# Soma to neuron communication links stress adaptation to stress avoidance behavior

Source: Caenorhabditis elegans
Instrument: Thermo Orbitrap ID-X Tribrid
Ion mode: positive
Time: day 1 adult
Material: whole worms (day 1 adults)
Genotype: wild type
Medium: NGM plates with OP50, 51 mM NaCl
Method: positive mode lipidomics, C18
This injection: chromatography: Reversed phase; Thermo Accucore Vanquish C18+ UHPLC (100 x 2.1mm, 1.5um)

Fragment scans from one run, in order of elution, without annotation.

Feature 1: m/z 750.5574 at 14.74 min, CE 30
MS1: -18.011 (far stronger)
88.112	100
126.129	27
129.924	29
210.933	27
619.709	35

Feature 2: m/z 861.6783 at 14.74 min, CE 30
107.917	18
113.068	19
184.074	100
185.076	34
186.077	27
317.672	21
356.928	20
833.273	26

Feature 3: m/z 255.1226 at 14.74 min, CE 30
78.316	100
97.049	74
211.313	91
228.925	89

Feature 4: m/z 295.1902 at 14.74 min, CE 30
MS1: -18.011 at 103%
81.086	83
82.025	100
85.902	74
102.068	95
268.982	77

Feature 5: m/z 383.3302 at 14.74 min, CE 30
74.040	17
243.969	19
294.710	23
383.331	100

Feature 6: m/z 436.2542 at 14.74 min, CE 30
50.072	53
59.072	50
149.023	100
290.882	49
372.925	57

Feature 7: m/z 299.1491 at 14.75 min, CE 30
53.565	89
59.832	82
66.326	82
268.938	100
288.324	97

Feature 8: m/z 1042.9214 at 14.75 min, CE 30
127.003	100
130.764	79
148.557	85
899.327	86
933.509	90

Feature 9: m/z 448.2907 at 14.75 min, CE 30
72.784	78
88.112	100
323.435	95

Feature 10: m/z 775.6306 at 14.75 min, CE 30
184.073	100
185.077	13

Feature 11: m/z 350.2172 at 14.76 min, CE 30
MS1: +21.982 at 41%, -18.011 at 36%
52.283	91
55.777	77
60.772	90
72.736	78
95.152	88
98.143	88
130.921	81
143.713	72
195.443	100

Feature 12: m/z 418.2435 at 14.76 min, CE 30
53.961	100
184.310	100

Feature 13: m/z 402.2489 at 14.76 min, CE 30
56.991	98
60.063	97
75.148	82
102.949	87
240.426	100

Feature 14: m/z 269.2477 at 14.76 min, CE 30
52.747	84
55.300	100
58.332	87
66.379	76
91.588	86
123.080	93
248.654	84

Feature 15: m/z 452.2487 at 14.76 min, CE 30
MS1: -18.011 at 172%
104.549	81
121.974	86
133.086	89
187.444	91
259.897	100

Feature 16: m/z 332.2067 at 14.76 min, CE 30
57.078	86
90.434	87
220.082	79
245.861	100

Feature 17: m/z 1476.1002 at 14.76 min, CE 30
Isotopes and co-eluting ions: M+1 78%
591.536	100
603.536	76
729.633	25
912.915	19
943.736	21
1004.215	20
1040.024	18
1188.720	21

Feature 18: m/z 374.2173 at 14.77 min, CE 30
141.003	78
146.887	84
182.906	86
286.319	100
288.745	98
334.210	89

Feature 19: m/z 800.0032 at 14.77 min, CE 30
184.073	100

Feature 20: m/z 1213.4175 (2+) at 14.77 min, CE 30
184.073	100
377.474	15
464.139	13
572.053	16
823.606	27

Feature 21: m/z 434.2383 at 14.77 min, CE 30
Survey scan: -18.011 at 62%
54.352	96
87.396	98
142.392	89
213.650	100

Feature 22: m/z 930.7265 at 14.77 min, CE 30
184.073	100
236.863	7
265.594	9
443.204	8

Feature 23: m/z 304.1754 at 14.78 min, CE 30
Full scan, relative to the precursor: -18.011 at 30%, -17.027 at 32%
77.596	86
85.588	92
104.255	100
105.160	92
107.412	83
117.440	88
135.084	82

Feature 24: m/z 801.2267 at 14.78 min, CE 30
184.073	100
185.077	5

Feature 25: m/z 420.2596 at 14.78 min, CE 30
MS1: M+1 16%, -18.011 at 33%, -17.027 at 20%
54.616	76
64.856	76
68.951	92
77.102	100
123.689	90
144.716	87
297.214	97

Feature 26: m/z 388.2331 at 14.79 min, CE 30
62.493	62
88.112	100
143.686	52
147.282	60
158.671	52
161.856	50
206.634	55

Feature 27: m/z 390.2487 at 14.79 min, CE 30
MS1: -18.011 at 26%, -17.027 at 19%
68.969	9
102.854	10
149.023	100
167.034	19

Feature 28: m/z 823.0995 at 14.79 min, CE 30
86.096	21
146.982	100
617.550	25
618.553	11
639.532	52
640.535	22
763.525	27
764.527	14

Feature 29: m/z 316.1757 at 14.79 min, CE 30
66.925	87
73.879	83
80.570	85
82.212	84
91.615	100
174.598	82
306.431	80

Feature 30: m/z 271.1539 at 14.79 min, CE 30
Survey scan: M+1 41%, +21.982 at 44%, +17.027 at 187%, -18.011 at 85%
56.910	87
60.819	85
68.435	91
107.444	100
196.392	88
260.376	83

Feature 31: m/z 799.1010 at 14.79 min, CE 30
86.096	5
146.982	6
184.073	100

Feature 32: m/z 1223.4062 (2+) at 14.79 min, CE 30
612.664	12
617.551	19
618.569	10
639.530	68
640.538	32
763.527	78
764.534	31
822.597	100
823.601	81
824.605	18
1407.096	11
1724.559	10
2333.791	11

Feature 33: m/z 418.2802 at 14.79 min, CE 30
62.778	98
139.801	100
357.975	85

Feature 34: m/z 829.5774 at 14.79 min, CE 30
94.017	15
134.985	16
161.868	13
162.801	14
184.073	100
185.075	15
486.035	14
504.345	62
518.359	41
604.725	14
791.678	14

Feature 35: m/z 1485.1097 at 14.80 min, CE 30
166.096	66
180.477	65
184.073	100
376.299	67

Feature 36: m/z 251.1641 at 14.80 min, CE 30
53.733	99
66.103	100
73.370	91
121.175	99
174.183	93

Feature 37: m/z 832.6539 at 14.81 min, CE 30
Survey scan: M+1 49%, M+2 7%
149.107	4
184.073	100
604.203	4
774.595	9

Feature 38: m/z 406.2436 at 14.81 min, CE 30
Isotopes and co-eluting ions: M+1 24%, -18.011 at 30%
58.647	74
65.419	72
67.240	82
75.271	76
88.111	100
109.896	68
139.113	83
274.521	64
275.500	65

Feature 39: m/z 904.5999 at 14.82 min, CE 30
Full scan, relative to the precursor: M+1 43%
146.982	100
147.897	17
184.072	23
371.439	15
452.732	17
571.163	16
617.548	43
639.532	71
724.698	15
763.525	66
822.604	84

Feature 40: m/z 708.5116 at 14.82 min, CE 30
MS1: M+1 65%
186.012	7
358.806	7
495.265	100
496.270	11
551.329	90
607.390	59
608.402	10
663.455	32

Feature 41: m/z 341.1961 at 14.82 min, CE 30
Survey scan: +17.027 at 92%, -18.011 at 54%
51.772	84
57.383	100
65.263	85
83.849	81
93.698	79
105.384	83
106.894	84
121.314	94
194.740	94
234.405	75
322.987	92

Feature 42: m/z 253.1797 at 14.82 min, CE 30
79.959	100
203.114	98

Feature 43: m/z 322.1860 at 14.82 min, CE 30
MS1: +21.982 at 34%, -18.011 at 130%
51.723	97
63.201	86
65.224	99
69.307	90
229.932	100

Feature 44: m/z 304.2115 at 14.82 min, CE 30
50.453	82
51.142	89
52.960	100
71.748	96
77.583	95
84.655	92
86.314	85

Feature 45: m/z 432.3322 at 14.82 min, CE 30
55.011	62
88.112	100
109.190	71
159.065	75
213.448	56

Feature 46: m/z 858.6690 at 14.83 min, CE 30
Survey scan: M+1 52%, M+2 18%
184.073	100
800.616	8

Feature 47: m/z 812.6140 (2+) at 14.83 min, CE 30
184.073	100
812.614	5

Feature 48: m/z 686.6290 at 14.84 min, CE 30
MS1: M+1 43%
267.163	100
473.904	99

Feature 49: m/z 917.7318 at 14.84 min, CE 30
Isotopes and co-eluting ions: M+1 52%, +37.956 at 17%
172.144	6
184.073	100
300.015	8
301.013	10
504.348	11
518.360	6
536.897	4

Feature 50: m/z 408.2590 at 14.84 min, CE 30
66.276	86
89.783	90
101.457	84
104.074	89
156.802	86
379.940	100

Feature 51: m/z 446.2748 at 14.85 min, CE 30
53.931	41
88.112	100
96.111	43
102.128	63
117.958	42

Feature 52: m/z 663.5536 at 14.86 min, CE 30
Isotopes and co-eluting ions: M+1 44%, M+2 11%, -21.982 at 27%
383.141	5
439.203	25
495.266	100
496.271	13
551.329	56
552.334	9
603.532	5
607.391	20
663.556	98

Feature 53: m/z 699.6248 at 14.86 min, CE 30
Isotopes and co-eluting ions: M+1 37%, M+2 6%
76.744	66
89.980	60
111.596	72
113.060	100
199.277	71
592.866	65

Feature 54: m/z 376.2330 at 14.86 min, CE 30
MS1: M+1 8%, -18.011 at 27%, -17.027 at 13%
62.730	74
76.214	65
88.112	100
88.537	86
97.064	89
119.395	72
131.069	61
137.188	76
170.458	71
244.539	71
358.561	63

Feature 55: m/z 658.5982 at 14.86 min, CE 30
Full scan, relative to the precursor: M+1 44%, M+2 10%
97.101	82
111.117	100
125.132	62
129.080	59
144.853	57
297.016	60
331.013	67

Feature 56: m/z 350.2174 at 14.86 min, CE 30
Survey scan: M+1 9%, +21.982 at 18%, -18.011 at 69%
57.002	81
71.069	100
160.946	92
187.101	88
257.872	99

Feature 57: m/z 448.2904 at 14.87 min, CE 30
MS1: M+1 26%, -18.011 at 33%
59.060	24
81.250	20
88.112	100
96.698	20
208.722	20
257.143	21

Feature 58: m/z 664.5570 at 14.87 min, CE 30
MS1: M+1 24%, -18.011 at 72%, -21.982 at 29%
227.913	5
439.204	9
440.208	16
495.266	38
496.269	81
551.337	9
552.333	56
553.338	5
604.536	7
608.389	25
664.559	100

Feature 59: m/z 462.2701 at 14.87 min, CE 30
61.944	44
70.988	43
88.112	100
99.044	66
139.148	53
234.182	42
398.407	46
455.021	41

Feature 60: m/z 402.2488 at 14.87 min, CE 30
88.112	100
102.127	45
105.845	40
214.973	36
356.805	35
